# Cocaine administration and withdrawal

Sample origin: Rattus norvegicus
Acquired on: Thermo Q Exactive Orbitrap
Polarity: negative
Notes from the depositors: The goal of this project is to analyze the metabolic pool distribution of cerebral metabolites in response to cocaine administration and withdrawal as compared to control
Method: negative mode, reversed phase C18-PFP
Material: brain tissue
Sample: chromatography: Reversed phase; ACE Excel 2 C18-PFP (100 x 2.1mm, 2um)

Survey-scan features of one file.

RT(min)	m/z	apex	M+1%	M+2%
0.60	601.0	1.1e4	-	-
0.60	569.1	9.1e3	-	-
0.60	488.0	7.7e3	-	-
0.60	209.1	7.0e3	-	-
0.60	290.1	2.7e4	-	-
0.60	507.7	2.6e4	-	-
0.60	115.1	2.3e4	-	-
0.60	387.9	2.0e4	-	-
0.60	734.6	1.9e4	-	-
0.60	199.1	1.9e4	-	-
0.60	232.1	1.8e4	-	-
0.60	380.1	1.8e4	-	-
0.60	214.1	1.1e4	-	-
0.60	273.0	9.4e3	-	-
0.60	85.0	9.1e3	-	-
0.60	595.7	8.5e3	-	-
0.60	227.1	7.2e3	-	-
0.60	417.0	5.9e3	-	-
0.61	757.9	3.8e4	76	-
0.61	715.7	3.7e4	-	-
0.61	574.7	3.6e4	-	-
0.61	113.0	3.4e4	14	-
0.61	378.8	3.4e4	-	-
0.61	617.9	3.4e4	19	-
0.61	616.8	3.3e4	-	-
0.61	504.9	3.1e4	-	-
0.61	312.1	2.7e4	-	-
0.61	800.8	2.6e4	80	-
0.61	813.7	2.6e4	-	-
0.61	476.9	2.4e4	-	-
0.61	550.0	2.0e4	-	-
0.61	679.6	1.6e4	-	-
0.61	941.9	1.5e4	-	-
0.61	592.9	1.5e4	-	-
0.61	203.1	1.4e4	-	-
0.61	494.9	1.1e4	-	-
0.61	831.9	1.1e4	67	-
0.61	778.7	9.4e3	-	-
0.61	447.0	7.8e3	-	-
0.61	659.8	3.6e4	-	-
0.61	660.8	3.2e4	-	-
0.61	842.9	3.2e4	-	-
0.61	378.0	3.1e4	-	-
0.61	843.9	2.9e4	46	-
0.61	160.1	2.5e4	-	-
0.61	111.1	2.5e4	-	-
0.61	127.1	2.5e4	-	-
0.61	701.8	2.4e4	-	-
0.61	581.9	2.4e4	21	-
0.61	938.8	2.1e4	81	-
0.61	895.8	2.1e4	43	-
0.61	463.1	2.1e4	-	-
0.61	494.4	1.8e4	-	-
0.61	818.8	1.4e4	-	-
0.61	614.0	1.3e4	-	-
0.61	624.0	1.3e4	-	-
0.61	483.0	1.3e4	-	-
0.61	980.1	8.2e3	-	-
0.62	849.8	3.9e4	-	-
0.62	658.9	3.5e4	-	-
0.62	516.0	3.5e4	-	-
0.62	928.9	3.4e4	38	-
0.62	666.9	3.0e4	-	-
0.62	483.9	3.0e4	46	-
0.62	976.9	3.0e4	-	-
0.62	840.0	3.0e4	-	-
0.62	928.0	3.0e4	-	-
0.62	688.8	2.7e4	-	-
0.62	193.1	2.5e4	-	-
0.62	478.0	2.5e4	-	-
0.62	799.0	2.3e4	-	-
0.62	830.0	2.3e4	-	-
0.62	725.1	2.1e4	-	-
0.62	937.9	2.0e4	-	-
0.62	807.9	1.9e4	-	-
0.62	469.1	1.8e4	-	-
0.62	295.0	1.5e4	-	-
0.62	942.9	1.5e4	-	-
0.62	845.8	1.5e4	56	-
0.62	765.5	1.2e4	-	-
0.62	611.9	9.0e3	-	-
0.62	785.9	7.8e3	-	-
0.62	873.7	7.0e3	-	-
0.62	670.8	6.1e3	-	-
0.62	123.0	5.7e3	-	-
0.63	506.0	3.4e4	-	-
0.63	337.2	2.0e4	30	-
0.63	369.1	1.7e4	-	-
0.63	254.0	1.6e4	-	-
0.63	176.1	1.3e4	-	-
0.63	191.0	8.6e3	-	-
0.63	234.1	7.1e3	-	-
0.63	331.0	6.7e3	-	-
0.63	190.1	5.9e3	-	-
0.63	390.9	2.4e4	-	-
0.63	315.1	2.0e4	-	-
0.63	584.0	1.3e4	-	-
0.63	708.1	1.0e4	-	-
0.64	307.1	3.5e4	-	-
0.64	355.0	2.3e4	-	-
0.64	182.1	2.2e4	-	-
0.64	159.1	1.4e4	-	-
0.65	266.0	3.7e4	-	-
0.65	126.0	3.0e4	-	-
0.65	164.0	2.7e4	-	-
0.65	497.0	2.5e4	-	-
0.65	377.1	2.3e4	-	-
0.65	512.8	2.2e4	-	-
0.65	273.1	2.2e4	-	-
0.65	349.9	2.1e4	-	-
0.65	830.9	1.9e4	-	-
0.65	289.0	3.8e4	-	-
0.65	620.0	3.8e4	-	-
0.65	224.0	3.4e4	-	-
0.65	700.8	3.4e4	-	-
0.65	851.7	3.2e4	-	-
0.65	230.0	3.1e4	-	-
0.65	420.0	3.1e4	-	-
0.65	525.8	3.1e4	-	-
0.65	488.2	3.0e4	-	-
0.65	767.6	2.9e4	-	-
0.65	717.7	2.9e4	-	-
0.65	205.0	2.8e4	-	-
0.65	407.8	2.8e4	-	-
0.65	910.1	2.8e4	-	-
0.65	313.1	2.8e4	-	-
0.65	841.8	2.7e4	-	-
0.65	428.9	2.7e4	-	-
0.65	550.9	2.7e4	-	-
0.65	727.9	2.6e4	-	-
0.65	766.4	2.5e4	-	-
0.65	704.4	2.5e4	-	-
0.65	345.8	2.5e4	-	-
0.65	799.9	2.5e4	-	-
0.65	681.9	2.5e4	-	-
0.65	867.3	2.4e4	-	-
0.65	770.8	2.3e4	-	-
0.65	451.9	2.3e4	-	-
0.65	820.9	2.3e4	-	-
0.65	916.9	2.3e4	-	-
0.65	797.8	2.3e4	-	-
0.65	456.0	2.3e4	-	-
0.65	495.0	2.3e4	-	-
0.65	711.7	2.2e4	-	-
0.65	597.1	2.2e4	-	-
0.65	921.0	2.2e4	-	-
0.65	918.7	2.1e4	-	-
0.65	567.0	2.1e4	-	-
0.65	324.0	2.1e4	-	-
0.65	535.0	2.1e4	-	-
0.65	726.8	2.1e4	-	-
0.65	500.8	2.0e4	-	-
0.65	514.8	2.0e4	-	-
0.65	590.0	2.0e4	-	-
0.65	857.0	2.0e4	-	-
0.65	529.0	2.0e4	-	-
0.65	272.1	1.9e4	-	-
0.65	897.1	1.9e4	-	-
0.65	296.0	1.9e4	-	-
0.65	600.8	1.8e4	-	-
0.65	517.1	1.8e4	-	-
0.65	837.0	1.8e4	73	-
0.65	607.9	1.8e4	-	-
0.65	759.7	1.8e4	-	-
0.65	925.3	1.8e4	-	-
0.65	492.2	1.8e4	-	-
0.65	694.9	1.7e4	-	-
0.65	575.9	1.7e4	-	-
0.65	813.1	1.7e4	-	-
0.65	207.1	1.7e4	-	-
0.65	722.9	1.6e4	-	-
0.65	579.9	1.6e4	-	-
0.65	445.8	1.6e4	-	-
0.65	747.9	1.5e4	-	-
0.65	632.0	1.5e4	-	-
0.65	384.0	1.5e4	-	-
0.65	679.8	1.4e4	-	-
0.65	809.1	1.4e4	-	-
0.66	352.0	3.9e4	-	-
0.66	657.6	3.7e4	-	-
0.66	632.9	3.7e4	45	-
0.66	741.8	3.7e4	46	-
0.66	996.7	3.3e4	-	-
0.66	382.0	3.3e4	-	-
0.66	616.8	3.3e4	-	-
0.66	610.2	3.2e4	63	-
0.66	311.1	3.2e4	-	-
0.66	835.6	3.0e4	-	-
0.66	545.0	3.0e4	-	-
0.66	925.8	3.0e4	-	-
0.66	467.0	2.9e4	-	-
0.66	973.6	2.8e4	-	-
0.66	555.0	2.7e4	57	-
0.66	784.8	2.7e4	-	-
0.66	898.6	2.7e4	59	-
0.66	750.8	2.5e4	-	-
0.66	816.6	2.5e4	-	-
0.66	932.8	2.5e4	79	-
0.66	520.9	2.5e4	-	-
0.66	734.0	2.5e4	-	-
